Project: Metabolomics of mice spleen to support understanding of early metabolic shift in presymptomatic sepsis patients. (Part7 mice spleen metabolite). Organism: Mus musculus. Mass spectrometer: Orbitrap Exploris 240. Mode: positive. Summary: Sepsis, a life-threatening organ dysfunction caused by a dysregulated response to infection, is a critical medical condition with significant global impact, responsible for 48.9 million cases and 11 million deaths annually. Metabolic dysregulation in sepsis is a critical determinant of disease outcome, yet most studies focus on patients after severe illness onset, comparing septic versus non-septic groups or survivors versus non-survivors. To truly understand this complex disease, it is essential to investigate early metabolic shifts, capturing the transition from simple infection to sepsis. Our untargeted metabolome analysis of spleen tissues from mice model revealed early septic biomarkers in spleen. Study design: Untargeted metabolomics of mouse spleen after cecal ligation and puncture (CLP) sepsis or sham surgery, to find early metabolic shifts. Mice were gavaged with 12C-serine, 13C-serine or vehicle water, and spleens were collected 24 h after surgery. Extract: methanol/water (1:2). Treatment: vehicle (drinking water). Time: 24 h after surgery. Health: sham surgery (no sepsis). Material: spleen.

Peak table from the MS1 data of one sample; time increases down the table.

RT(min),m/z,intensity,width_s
6.08,435.271,5.4e5,3
6.08,413.240,5.3e5,4
6.08,657.037,5.2e5,3
6.08,331.198,4.4e5,3
6.08,344.182,4.3e5,3
6.08,507.297,3.7e5,2
6.08,135.102,3.6e5,6
6.08,525.553,3.3e5,4
6.08,683.394,3.0e5,3
6.08,668.374,2.7e5,3
6.09,300.199,1.2e6,3
6.09,263.103,1.0e6,3
6.09,116.071,8.8e5,16
6.09,347.208,8.2e5,3
6.09,743.372,7.1e5,3
6.09,464.303,7.0e5,3
6.09,371.229,6.9e5,4
6.09,460.217,3.3e5,3
6.09,580.683,2.8e5,3
6.10,420.911,2.3e6,3
6.10,378.202,1.8e6,6
6.10,532.253,1.3e6,3
6.10,599.391,1.2e6,4
6.10,419.251,1.0e6,3
6.10,603.574,1.0e6,3
6.10,804.094,8.1e5,3
6.10,318.148,7.5e5,4
6.10,603.323,7.4e5,3
6.10,613.298,6.8e5,5
6.10,758.407,6.1e5,3
6.10,251.137,5.0e5,12
6.10,597.329,4.5e5,3
6.10,604.075,3.1e5,3
6.10,416.250,2.7e5,4
6.10,620.375,2.7e5,3
6.11,359.265,2.3e6,3
6.11,354.200,1.6e6,3
6.11,213.160,1.5e6,3
6.11,277.118,6.3e5,3
6.11,316.127,6.2e5,3
6.11,314.208,5.6e5,5
6.11,498.742,5.0e5,5
6.11,435.224,4.6e5,3
6.11,560.366,4.4e5,3
6.11,545.623,4.0e5,3
6.11,449.262,3.1e5,3
6.12,223.108,2.3e6,3
6.12,699.406,1.8e6,3
6.12,892.517,1.3e6,3
6.12,892.718,1.2e6,3
6.12,892.317,1.1e6,3
6.12,261.145,1.0e6,3
6.12,525.057,9.7e5,3
6.12,524.806,8.8e5,3
6.12,892.919,8.4e5,3
6.12,743.933,8.4e5,3
6.12,666.383,6.8e5,3
6.12,743.766,6.6e5,3
6.12,313.186,5.9e5,3
6.12,744.267,5.4e5,3
6.12,902.317,4.2e5,3
6.12,893.119,4.0e5,3
6.12,892.116,3.9e5,3
6.12,487.324,3.6e5,3
6.12,902.716,3.3e5,3
6.12,664.657,3.1e5,3
6.13,310.140,1.4e6,3
6.13,225.121,7.3e5,5
6.13,902.517,5.2e5,3
6.13,432.751,4.6e5,3
6.13,285.124,4.3e5,3
6.13,69.070,4.3e5,2
6.13,357.213,3.9e5,9
6.13,387.297,3.6e5,3
6.13,902.918,3.0e5,3
6.13,171.113,2.8e5,5
6.14,159.065,2.4e6,5
6.14,579.275,2.3e6,3
6.14,284.101,1.7e6,3
6.14,276.134,1.7e6,4
6.14,414.236,9.7e5,3
6.14,283.177,8.6e5,3
6.14,132.102,8.4e5,4
6.14,640.839,7.7e5,3
6.14,602.333,7.1e5,3
6.14,413.239,5.5e5,3
6.14,515.330,4.4e5,3
6.14,297.154,4.0e5,3
6.14,463.746,3.9e5,3
6.15,387.272,2.5e6,3
6.15,461.334,1.2e6,4
6.15,492.281,1.1e6,3
6.15,441.227,1.0e6,3
6.15,227.079,9.8e5,3
6.15,159.092,8.8e5,3
6.15,916.930,8.0e5,3
6.15,580.334,7.8e5,3
6.15,331.198,7.1e5,3
6.15,130.086,6.8e5,3
6.15,474.743,6.2e5,2
6.15,72.081,6.0e5,3
6.15,636.375,5.4e5,3
6.15,459.318,5.3e5,3
6.15,614.866,5.1e5,2
6.15,631.330,4.8e5,3
6.15,415.303,3.4e5,3
6.15,305.022,3.4e5,3
6.15,661.337,3.2e5,3
6.15,701.722,3.0e5,3
6.15,433.302,2.8e5,3
6.17,566.568,2.5e6,3
6.17,566.318,2.4e6,3
6.17,714.451,2.1e6,3
6.17,773.761,2.0e6,3
6.17,295.165,1.7e6,3
6.17,253.152,1.7e6,3
6.17,580.823,1.6e6,3
6.17,581.074,1.5e6,3
6.17,580.573,1.1e6,3
6.17,916.730,9.9e5,3
6.17,373.245,8.3e5,4
6.17,368.229,6.7e5,4
6.17,717.074,5.9e5,3
6.17,671.351,4.6e5,3
6.17,917.131,3.6e5,3
6.17,356.247,3.6e5,3
6.17,917.330,3.4e5,3
6.17,185.165,2.9e5,3
6.18,324.155,1.6e6,3
6.18,426.235,1.4e6,3
6.18,570.072,1.1e6,3
6.18,117.055,9.4e5,4
6.18,358.198,8.2e5,3
6.18,392.714,8.1e5,4
6.18,759.426,7.8e5,3
6.18,498.241,7.5e5,5
6.18,455.240,7.5e5,3
6.18,421.285,7.1e5,3
6.18,290.171,6.3e5,3
6.18,312.153,6.3e5,3
6.18,584.328,6.2e5,3
6.18,150.058,5.6e5,5
6.18,778.766,5.4e5,3
6.18,528.245,4.5e5,3
6.18,507.267,3.8e5,4
6.18,134.081,2.8e5,3
6.18,201.123,2.7e5,6
6.19,259.105,2.2e6,4
6.19,192.069,2.0e6,3
6.19,144.066,1.4e6,3
6.19,468.269,1.4e6,3
6.19,414.214,8.7e5,3
6.19,214.051,8.6e5,3
6.19,174.058,8.3e5,3
6.19,648.026,7.2e5,3
6.19,185.128,7.0e5,3
6.19,680.373,6.6e5,3
6.19,120.081,6.5e5,5
6.19,906.495,6.5e5,3
6.19,680.626,6.2e5,4
6.19,104.053,4.5e5,3
6.19,209.138,3.2e5,3
6.19,444.318,2.6e5,5
6.20,289.116,2.4e6,3
6.20,446.232,1.8e6,3
6.20,649.346,1.3e6,3
6.20,316.127,1.2e6,3
6.20,401.203,9.6e5,3
6.20,249.123,7.3e5,3
6.20,974.016,6.2e5,3
6.20,260.160,5.9e5,3
6.20,282.142,5.8e5,3
6.20,374.721,5.3e5,3
6.20,692.917,4.1e5,3
6.20,147.115,4.1e5,3
6.20,728.749,3.5e5,4
6.20,430.303,3.0e5,3
6.21,379.877,2.0e6,3
6.21,599.390,2.0e6,3
6.21,501.972,1.9e6,3
6.21,243.134,1.4e6,3
6.21,296.158,1.3e6,3
6.21,431.706,1.3e6,3
6.21,261.144,8.6e5,3
6.21,168.099,8.0e5,3
6.21,752.454,7.7e5,3
6.21,402.234,6.7e5,3
6.21,300.700,6.7e5,3
6.21,580.303,6.2e5,3
6.21,472.324,6.0e5,5
6.21,704.822,5.9e5,3
6.21,572.312,5.2e5,2
6.21,603.783,4.2e5,3
6.21,424.217,4.0e5,3
6.21,721.293,3.1e5,2
6.21,817.442,3.1e5,3
6.22,534.290,2.1e6,3
6.22,800.931,1.7e6,3
6.22,304.187,8.8e5,4
6.22,749.383,7.2e5,3
